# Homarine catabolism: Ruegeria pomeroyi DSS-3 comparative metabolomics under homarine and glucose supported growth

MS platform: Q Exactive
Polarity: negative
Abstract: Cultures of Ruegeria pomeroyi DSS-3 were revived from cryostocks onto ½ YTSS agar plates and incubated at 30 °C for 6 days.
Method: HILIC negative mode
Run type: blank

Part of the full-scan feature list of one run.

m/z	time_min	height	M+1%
123.0188	0.95	4.3e4	-
133.0396	0.95	4.0e4	-
200.0936	0.95	3.7e4	-
188.0924	0.95	3.7e4	-
138.0299	0.98	3.3e4	-
96.9762	1.00	1.9e5	-
226.9845	1.00	4.0e4	-
61.0018	1.02	1.0e5	-
88.9868	1.02	4.3e4	-
61.0167	1.03	1.1e5	-
119.0603	1.03	5.9e4	-
174.0776	1.03	5.7e4	-
135.0302	1.03	3.1e4	-
206.0464	1.05	4.6e4	-
84.0191	1.06	4.5e4	-
72.0079	1.08	8.6e4	-
82.9597	1.08	3.8e4	-
165.0192	1.08	3.4e4	-
126.0297	1.10	5.0e4	-
235.9532	1.10	3.6e4	-
141.0004	1.11	8.6e4	-
100.0392	1.11	8.3e4	-
119.0239	1.11	4.1e4	-
195.9054	1.11	3.8e4	-
139.0503	1.11	3.4e4	-
130.0400	1.13	1.6e5	-
148.0506	1.13	1.5e5	-
93.0082	1.13	6.5e4	-
118.9258	1.13	3.5e4	-
164.0344	1.13	3.4e4	-
145.0510	1.15	2.4e5	-
131.0353	1.15	2.0e5	-
163.0616	1.15	1.9e5	-
171.0667	1.15	1.6e5	-
157.0510	1.15	1.1e5	-
162.0665	1.15	1.1e5	-
135.0666	1.15	8.9e4	-
133.0396	1.15	6.3e4	-
190.0728	1.15	6.2e4	-
116.0243	1.15	6.1e4	-
160.0506	1.15	4.4e4	-
185.0820	1.15	4.3e4	-
225.0892	1.15	3.9e4	-
135.0554	1.15	3.8e4	-
121.0032	1.15	3.6e4	-
134.0462	1.15	3.5e4	-
94.0286	1.15	3.2e4	-
84.9895	1.15	3.2e4	-
99.0187	1.18	1.0e5	-
152.0456	1.18	4.1e4	-
150.0299	1.18	3.8e4	-
265.1573	1.18	3.7e4	-
159.0667	1.19	1.1e5	-
479.0695	1.19	9.6e4	-
311.1686	1.19	8.3e4	-
119.0604	1.19	5.4e4	-
78.9177	1.19	3.5e4	-
129.0546	1.21	3.4e4	-
61.0164	1.22	1.0e5	-
859.3812	1.22	7.7e4	52
143.0704	1.22	3.4e4	-
481.0346	1.24	1.1e5	-
98.0347	1.24	3.3e4	-
426.9677	1.25	3.4e5	-
465.0397	1.25	1.2e5	-
297.1529	1.25	1.1e5	-
429.0728	1.25	9.7e4	-
683.2768	1.25	6.5e4	34
445.0336	1.25	4.9e4	-
339.1998	1.25	3.7e4	-
401.0275	1.27	1.9e5	-
539.3802	1.27	5.9e4	-
655.4645	1.27	4.5e4	-
611.2553	1.28	2.6e5	32
415.0572	1.28	8.6e4	-
315.0637	1.30	1.6e5	-
265.1479	1.30	7.9e4	-
300.9390	1.30	4.7e4	-
417.0225	1.31	1.9e5	-
365.0603	1.31	1.7e5	-
445.0681	1.31	4.4e4	-
349.2022	1.31	3.7e4	-
381.0211	1.31	3.7e4	-
474.2858	1.31	3.6e4	-
239.0595	1.31	3.6e4	-
301.0480	1.33	2.8e5	-
337.0151	1.33	1.2e5	-
481.3377	1.33	6.1e4	-
379.0762	1.33	5.0e4	-
387.1693	1.33	4.7e4	-
88.0392	1.33	3.9e4	-
287.0325	1.34	1.4e5	-
309.1710	1.34	5.4e4	-
157.0862	1.34	3.8e4	-
285.2706	1.34	3.5e4	-
293.1759	1.36	3.5e5	-
168.9885	1.36	1.9e5	-
224.0561	1.36	1.3e5	-
212.9787	1.36	1.1e5	-
197.1542	1.36	6.0e4	-
381.0552	1.36	4.8e4	-
353.0099	1.37	1.9e5	-
241.1442	1.37	1.2e5	-
273.0027	1.37	9.2e4	-
269.1394	1.37	5.1e4	-
391.1244	1.37	4.2e4	-
421.2805	1.37	3.9e4	-
237.0353	1.39	1.8e5	-
236.1051	1.39	4.1e4	-
401.0877	1.40	3.0e5	21
294.1793	1.40	6.8e4	-
190.9999	1.40	6.5e4	-
249.0775	1.40	4.6e4	-
61.0265	1.40	4.0e4	-
80.9156	1.40	3.4e4	-
315.1601	1.40	3.3e4	-
313.1811	1.40	3.3e4	-
241.0719	1.42	1.7e5	-
345.1707	1.42	3.7e4	-
148.1122	1.42	3.4e4	-
227.1648	1.42	3.3e4	-
423.2963	1.43	9.8e4	-
234.0642	1.43	9.8e4	-
187.1333	1.43	7.6e4	-
209.1541	1.43	4.3e4	-
193.1075	1.43	3.7e4	-
343.1552	1.43	3.5e4	-
135.9699	1.43	3.2e4	-
171.1382	1.45	1.4e5	-
90.0085	1.45	7.0e4	-
172.0620	1.45	4.9e4	-
115.0057	1.45	4.3e4	-
229.1443	1.45	4.2e4	-
203.0131	1.45	3.8e4	-
329.1272	1.45	3.5e4	-
157.0510	1.46	1.2e5	-
88.0028	1.46	1.0e5	-
118.0398	1.46	9.6e4	-
162.9815	1.46	9.5e4	-
319.1033	1.46	6.5e4	-
213.1492	1.46	6.4e4	-
317.0428	1.46	4.9e4	-
164.0457	1.46	4.5e4	-
119.0239	1.46	4.5e4	-
118.9914	1.46	4.2e4	-
226.9642	1.46	4.0e4	-
173.0458	1.46	3.8e4	-
161.0459	1.46	3.6e4	-
129.0546	1.46	3.2e4	-
110.0236	1.46	3.2e4	-
173.1175	1.48	1.6e5	-
209.0944	1.48	4.9e4	-
539.2341	1.48	4.9e4	-
207.0658	1.48	4.5e4	-
211.1334	1.48	4.3e4	-
329.1395	1.48	4.2e4	-
225.1127	1.48	3.8e4	-
214.0800	1.49	1.3e5	-
66.0085	1.49	9.4e4	-
253.1444	1.49	6.6e4	-
329.1759	1.49	5.5e4	-
331.1551	1.49	4.3e4	-
133.0396	1.49	3.5e4	-
118.0036	1.49	3.5e4	-
138.0298	1.49	3.3e4	-
241.2169	1.49	3.2e4	-
221.0815	1.51	6.1e4	-
313.1446	1.52	6.2e4	-
98.0348	1.52	4.7e4	-
123.0665	1.52	3.3e4	-
288.9975	1.54	1.9e5	-
199.1334	1.54	1.8e5	-
201.1127	1.54	5.3e4	-
319.1397	1.55	2.1e5	19
363.2390	1.55	4.3e4	-
305.1967	1.55	3.6e4	-
283.6295	1.55	3.6e4	-
307.2125	1.55	3.4e4	-
271.1187	1.55	3.4e4	-
159.1017	1.57	7.7e4	-
215.1647	1.57	5.4e4	-
207.0293	1.57	4.1e4	-
239.0923	1.57	4.0e4	-
271.0857	1.57	3.7e4	-
173.0047	1.58	4.1e4	-
185.1176	1.60	9.7e4	-
141.0005	1.60	7.5e4	-
227.0564	1.60	6.1e4	-
503.1432	1.60	5.6e4	-
193.0499	1.60	5.1e4	-
267.1240	1.60	4.5e4	-
173.0224	1.60	4.0e4	-
227.0920	1.62	1.1e5	-
365.2544	1.62	9.3e4	-
179.0341	1.62	7.7e4	-
95.9749	1.62	5.1e4	-
193.0136	1.62	3.6e4	-
61.0167	1.63	1.3e5	-
225.0889	1.63	3.2e4	-
68.0130	1.65	2.7e5	-
